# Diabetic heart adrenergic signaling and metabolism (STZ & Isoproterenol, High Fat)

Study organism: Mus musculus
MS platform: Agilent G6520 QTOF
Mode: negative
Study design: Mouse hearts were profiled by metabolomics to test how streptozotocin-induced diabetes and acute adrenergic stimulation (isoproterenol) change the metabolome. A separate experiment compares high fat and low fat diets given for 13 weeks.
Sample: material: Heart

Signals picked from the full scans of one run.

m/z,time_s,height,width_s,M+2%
332.920,1424,8.8e2,12,-
134.896,1425,9.9e2,37,-
313.907,1425,9.0e2,21,-
268.900,1425,7.1e2,9,-
176.926,1426,1.4e3,10,-
366.993,1428,1.2e3,11,-
418.926,1428,1.2e3,13,-
268.903,1428,9.0e2,14,-
376.944,1429,1.7e3,16,-
438.948,1429,1.6e3,11,-
418.934,1429,1.3e3,11,-
241.012,1429,1.1e3,16,-
424.953,1429,1.0e3,19,-
259.021,1429,9.1e2,11,-
463.269,1429,7.0e2,23,-
138.980,1430,1.0e3,28,-
120.036,1430,7.0e2,15,-
489.282,1431,8.2e2,14,-
96.971,1432,1.7e3,16,-
380.916,1432,9.4e2,13,-
289.914,1432,7.1e2,16,-
350.861,1433,1.4e3,48,-
264.011,1433,1.0e3,7,-
743.056,1433,9.2e2,12,-
137.938,1434,9.2e2,16,-
177.038,1434,8.7e2,22,-
233.048,1435,1.2e3,10,-
290.908,1435,8.6e2,9,-
283.265,1437,7.3e2,55,-
330.920,1438,1.5e3,115,-
247.044,1439,1.1e3,18,-
350.865,1439,1.1e3,4,-
233.041,1440,1.3e3,9,-
268.901,1440,9.0e2,17,-
380.904,1441,8.2e2,7,-
146.029,1441,7.4e2,88,-
325.021,1441,7.3e2,23,-
442.869,1442,8.6e2,47,-
489.276,1442,7.2e2,26,-
358.879,1443,9.1e2,31,-
463.273,1444,7.9e2,21,-
216.918,1444,6.9e2,40,-
289.910,1446,1.1e3,56,-
268.903,1446,8.7e2,48,-
360.965,1446,7.5e2,8,-
380.909,1447,1.1e3,14,-
432.266,1447,6.9e2,38,-
366.889,1448,1.5e3,47,-
209.935,1449,1.4e3,63,-
290.905,1450,9.7e2,17,-
197.957,1450,7.6e2,50,-
500.839,1450,6.8e2,19,-
330.919,1451,1.5e3,74,-
332.914,1452,8.2e2,81,-
275.221,1453,9.1e2,33,-
275.108,1454,8.2e2,8,-
503.280,1454,7.3e2,40,-
441.872,1455,9.3e2,39,-
270.895,1456,8.5e2,11,-
314.908,1457,1.5e3,80,-
176.922,1457,1.0e3,17,-
152.939,1457,7.4e2,73,-
235.924,1457,6.9e2,29,-
254.959,1458,8.4e2,10,-
338.994,1459,1.5e3,13,-
273.885,1461,9.8e2,21,-
253.021,1461,7.2e2,39,-
215.915,1461,6.9e2,34,-
489.283,1463,8.5e2,17,-
247.046,1464,1.2e3,19,-
316.887,1464,7.6e2,14,-
318.149,1464,6.8e2,47,-
260.921,1465,1.3e3,31,-
439.877,1465,9.2e2,106,-
98.953,1465,8.3e2,10,-
398.862,1466,1.4e3,11,-
283.265,1467,9.0e2,14,-
230.917,1468,1.6e3,59,-
233.045,1468,1.4e3,24,-
156.949,1469,1.7e3,8,-
461.273,1471,1.3e3,93,-
275.109,1471,9.3e2,20,-
208.071,1471,8.3e2,40,-
273.885,1471,7.2e2,8,-
318.887,1472,1.3e3,123,-
489.277,1472,8.8e2,18,-
461.275,1473,1.2e3,13,-
290.906,1473,8.0e2,9,-
807.992,1474,1.5e3,58,-
463.271,1474,8.6e2,16,-
1010.015,1474,6.9e2,31,-
316.886,1475,8.8e2,11,-
134.896,1475,7.7e2,20,-
1005.010,1475,7.6e2,120,-
138.940,1477,1.0e3,75,-
380.907,1477,9.5e2,8,-
233.045,1478,1.4e3,28,-
447.275,1478,6.8e2,98,-
208.074,1479,7.4e2,9,-
711.940,1479,7.0e2,96,-
487.286,1480,1.3e3,31,-
313.909,1480,9.1e2,68,-
378.528,1480,8.9e2,19,-
456.836,1482,1.1e3,10,-
275.105,1482,9.4e2,41,-
289.914,1482,8.1e2,10,-
290.902,1482,7.2e2,14,-
380.902,1483,9.1e2,6,-
254.962,1483,8.7e2,39,-
177.038,1484,8.2e2,9,-
176.981,1484,7.4e2,12,-
489.283,1484,8.4e2,18,-
253.021,1484,7.0e2,12,-
276.933,1485,1.0e3,46,-
500.844,1489,9.6e2,22,-
758.062,1489,9.5e2,11,-
275.110,1489,8.4e2,25,-
521.970,1492,1.6e3,14,-
476.842,1492,1.3e3,43,-
380.909,1492,1.0e3,18,-
195.908,1492,9.9e2,33,-
388.053,1493,1.5e3,17,-
623.967,1493,1.0e3,16,-
388.550,1493,9.7e2,6,-
265.011,1493,8.0e2,9,-
134.894,1493,7.9e2,12,-
522.948,1493,7.3e2,6,-
499.976,1494,1.4e3,18,-
675.949,1494,1.1e3,13,-
907.021,1494,9.6e2,11,-
439.880,1494,9.4e2,13,-
523.957,1494,8.6e2,20,-
483.971,1494,6.9e2,7,-
777.112,1495,1.8e3,19,-
344.040,1495,9.0e2,17,-
340.980,1495,8.3e2,14,-
436.973,1495,7.0e2,9,-
579.957,1496,1.3e3,12,-
605.956,1496,9.4e2,7,-
577.822,1496,9.3e2,29,-
518.851,1497,1.1e3,91,-
176.897,1497,1.0e3,12,-
1040.034,1497,8.2e2,54,-
436.969,1498,8.2e2,24,-
558.064,1499,1.1e3,31,-
137.937,1499,9.1e2,15,-
430.836,1499,8.5e2,26,-
579.818,1499,7.3e2,33,-
784.080,1500,8.8e2,14,-
197.958,1500,8.2e2,45,-
380.545,1502,1.7e3,15,-
500.839,1503,1.0e3,33,-
674.065,1503,6.9e2,14,-
541.504,1504,1.7e3,14,-
211.000,1504,1.3e3,18,-
520.525,1504,1.1e3,14,-
344.036,1504,1.0e3,10,-
892.056,1505,8.1e2,14,-
494.532,1505,6.9e2,12,-
816.105,1506,1.7e3,12,-
463.527,1506,1.5e3,11,-
838.086,1506,1.4e3,13,-
485.527,1506,1.1e3,8,-
959.978,1506,1.1e3,24,-
501.526,1506,9.4e2,11,-
339.080,1506,8.8e2,16,-
466.534,1506,8.6e2,16,-
506.995,1506,8.1e2,12,-
815.108,1506,8.0e2,12,-
814.114,1506,7.9e2,13,-
512.018,1507,1.7e3,15,-
288.915,1507,1.6e3,7,-
315.024,1507,1.5e3,8,-
827.090,1507,1.3e3,14,-
750.133,1507,1.1e3,14,-
550.507,1507,1.0e3,13,-
841.093,1507,1.0e3,13,-
357.089,1507,9.5e2,16,-
492.525,1507,9.2e2,20,-
521.016,1507,8.1e2,8,-
393.542,1507,7.7e2,20,-
346.057,1508,1.6e3,15,-
272.955,1508,1.4e3,16,-
575.085,1508,9.6e2,11,-
524.515,1508,8.9e2,7,-
1006.024,1508,8.4e2,14,-
505.523,1508,8.2e2,6,-
530.023,1508,7.7e2,12,-
352.917,1508,7.6e2,9,-
894.074,1508,7.4e2,15,-
422.534,1509,1.5e3,12,-
529.528,1509,1.3e3,12,-
991.955,1509,7.3e2,41,-
208.070,1509,6.9e2,9,-
540.522,1509,6.9e2,9,-
457.833,1510,8.9e2,41,-
78.961,1510,8.3e2,14,-
191.021,1511,1.7e3,94,-
383.054,1511,1.4e3,8,-
531.516,1511,8.1e2,13,-
198.998,1512,1.3e3,41,-
536.809,1512,1.1e3,37,-
338.993,1512,9.8e2,22,-
407.060,1512,8.5e2,10,-
501.533,1512,7.5e2,6,-
788.103,1512,6.9e2,12,-
371.539,1513,1.4e3,12,-
358.883,1513,6.9e2,38,-
192.069,1514,8.3e2,45,-
350.861,1515,1.7e3,139,-
176.981,1515,8.7e2,11,-
444.948,1515,7.2e2,13,-
260.918,1516,1.2e3,7,-
195.910,1516,7.5e2,15,-
208.072,1517,9.8e2,13,-
1040.040,1517,7.2e2,13,-
489.279,1517,7.1e2,31,-
254.959,1518,7.6e2,22,-
442.870,1519,6.9e2,37,-
233.044,1520,1.2e3,17,-
230.920,1520,1.1e3,18,-
275.110,1521,9.9e2,12,-
1122.019,1521,9.1e2,308,-
428.839,1521,8.2e2,66,-
134.974,1523,8.1e2,33,-
503.278,1523,7.3e2,28,-
289.913,1524,7.4e2,15,-
216.917,1524,6.9e2,16,-
314.908,1525,1.3e3,35,-
275.106,1525,9.6e2,34,-
209.935,1526,1.0e3,24,-
358.880,1526,9.8e2,12,-
174.060,1527,1.3e3,146,-
959.971,1527,9.1e2,54,-
197.957,1527,8.1e2,20,-
276.939,1528,8.9e2,8,-
287.913,1529,1.7e3,27,-
380.904,1529,1.0e3,17,-
316.885,1529,9.1e2,38,-
788.087,1529,8.9e2,22,-
173.076,1529,6.9e2,104,-
233.045,1533,1.2e3,21,-
528.966,1533,1.2e3,7,-
255.233,1533,1.0e3,73,-
276.932,1533,8.4e2,11,-
265.009,1534,1.0e3,9,-
547.949,1535,7.7e2,13,-
314.906,1536,1.4e3,5,-
430.966,1536,9.2e2,10,-
490.804,1536,7.1e2,20,-
514.950,1537,1.3e3,46,-
533.815,1538,8.3e2,12,-
372.868,1538,7.7e2,5,-
432.936,1539,8.5e2,29,-
304.012,1540,1.7e3,14,-
594.777,1540,1.0e3,36,-
638.783,1540,9.2e2,19,-
786.039,1541,1.7e3,11,-
752.072,1541,1.2e3,13,-
335.065,1541,1.1e3,12,-
440.509,1541,1.1e3,13,-
436.972,1541,9.2e2,38,-
826.029,1541,8.5e2,12,-
410.527,1541,7.6e2,10,-
401.523,1542,1.7e3,12,-
354.956,1542,1.7e3,34,-
476.842,1542,1.4e3,40,-
479.504,1542,9.8e2,14,-
458.830,1542,8.7e2,14,-
579.811,1542,8.6e2,12,-
412.922,1542,8.3e2,11,-
414.529,1542,8.1e2,7,-
253.018,1542,7.4e2,15,-
609.030,1543,1.7e3,10,-
383.042,1543,1.4e3,14,-
449.518,1543,1.1e3,11,-
253.023,1543,8.9e2,31,-
397.018,1543,8.6e2,10,-
304.920,1543,8.1e2,8,-
260.921,1544,1.6e3,129,-
578.817,1544,1.5e3,43,-
226.943,1544,1.4e3,7,-
804.022,1544,1.1e3,8,-
177.043,1544,9.2e2,18,-
338.989,1544,8.2e2,7,-
256.968,1544,7.4e2,7,-
210.999,1544,7.3e2,5,-
473.846,1545,1.3e3,37,-
408.013,1545,1.2e3,34,-
457.835,1545,9.1e2,37,-
421.516,1545,8.9e2,11,-
96.971,1545,8.9e2,26,-
254.956,1545,7.0e2,16,-
264.008,1546,1.5e3,30,-
500.841,1546,1.1e3,58,-
533.814,1546,7.2e2,32,-
580.814,1547,7.9e2,16,-
414.878,1548,8.7e2,8,-
449.294,1548,8.2e2,12,-
195.913,1548,8.0e2,16,-
503.275,1548,6.9e2,22,-
448.005,1549,1.3e3,24,-
603.959,1549,8.4e2,50,-
316.890,1549,7.0e2,9,-
216.920,1549,6.9e2,12,-
198.999,1550,1.2e3,30,-
380.908,1551,9.9e2,16,-
265.008,1551,8.4e2,23,-
338.995,1551,8.2e2,18,-
565.947,1552,1.4e3,34,-
440.878,1552,1.4e3,13,50
579.819,1552,7.6e2,25,-
137.938,1552,7.2e2,78,-
458.834,1553,7.7e2,30,-
156.949,1554,1.7e3,8,-
273.884,1554,1.2e3,97,-
487.284,1554,9.9e2,41,-
197.957,1554,8.7e2,15,-
358.881,1554,7.9e2,32,-
371.872,1554,7.3e2,9,-
380.904,1555,1.0e3,5,-
587.942,1555,9.8e2,32,-
603.952,1555,8.5e2,7,-
158.926,1556,1.5e3,35,-
318.889,1557,1.2e3,53,-
264.006,1557,1.2e3,9,-
430.838,1557,9.0e2,29,-
294.891,1559,1.3e3,97,-
316.890,1559,7.3e2,5,-
558.064,1559,7.0e2,19,-
547.946,1560,1.4e3,30,-
366.895,1560,1.3e3,29,-
487.282,1560,1.0e3,11,-
176.980,1560,7.9e2,25,-
638.784,1561,8.6e2,25,-
233.045,1562,1.2e3,6,-
517.850,1563,7.3e2,36,-
318.888,1564,1.3e3,32,-
177.040,1565,8.6e2,23,-
332.916,1565,7.9e2,40,-
489.276,1565,6.9e2,25,-
176.924,1566,1.1e3,9,-
442.868,1566,8.2e2,33,-
120.039,1566,7.7e2,52,-
412.823,1568,9.4e2,4,-
230.917,1570,1.1e3,80,-
255.235,1572,7.2e2,15,-
276.935,1573,9.8e2,20,-
311.909,1574,1.5e3,73,-
358.885,1574,8.9e2,7,-
638.030,1579,9.1e2,88,-
318.149,1579,8.2e2,47,-
197.960,1579,6.8e2,19,-
330.920,1580,1.7e3,100,-
366.891,1580,1.4e3,63,-
233.046,1581,1.3e3,9,-
474.268,1582,1.2e3,6,-
430.248,1582,8.3e2,14,-
1040.036,1583,9.0e2,66,-
445.260,1583,8.9e2,9,-
527.273,1584,1.3e3,12,-
499.273,1584,8.6e2,9,-
418.239,1585,1.1e3,11,-
138.942,1585,8.2e2,15,-
514.263,1585,7.6e2,4,-
486.258,1586,1.4e3,17,-
209.937,1586,1.3e3,17,-
435.276,1586,1.3e3,12,-
502.272,1586,1.2e3,5,-
504.285,1586,1.1e3,10,-
573.315,1586,9.3e2,7,-
545.281,1586,8.3e2,10,-
528.270,1586,8.2e2,12,-
484.239,1586,8.1e2,12,-
560.302,1586,7.6e2,13,-
471.250,1586,7.5e2,8,-
592.332,1587,1.5e3,42,-
513.295,1587,1.4e3,30,-
268.904,1587,1.4e3,66,-
516.291,1587,1.2e3,14,-
270.907,1587,1.0e3,11,-
632.327,1587,9.3e2,9,-
558.302,1587,8.5e2,10,-
567.296,1587,7.9e2,11,-
365.892,1587,7.3e2,30,-
382.555,1587,6.9e2,9,-
529.287,1588,1.6e3,9,-
477.276,1588,1.4e3,19,-
531.287,1588,1.3e3,14,-
575.308,1588,1.2e3,15,-
620.334,1588,1.1e3,22,-
500.271,1588,1.0e3,15,-
546.313,1588,1.0e3,6,-
690.369,1588,9.6e2,10,-
622.329,1588,9.6e2,7,-
478.267,1588,7.8e2,9,-
562.285,1588,7.8e2,13,-
341.032,1588,7.4e2,6,-
610.337,1588,7.4e2,16,-
618.342,1589,1.7e3,17,-
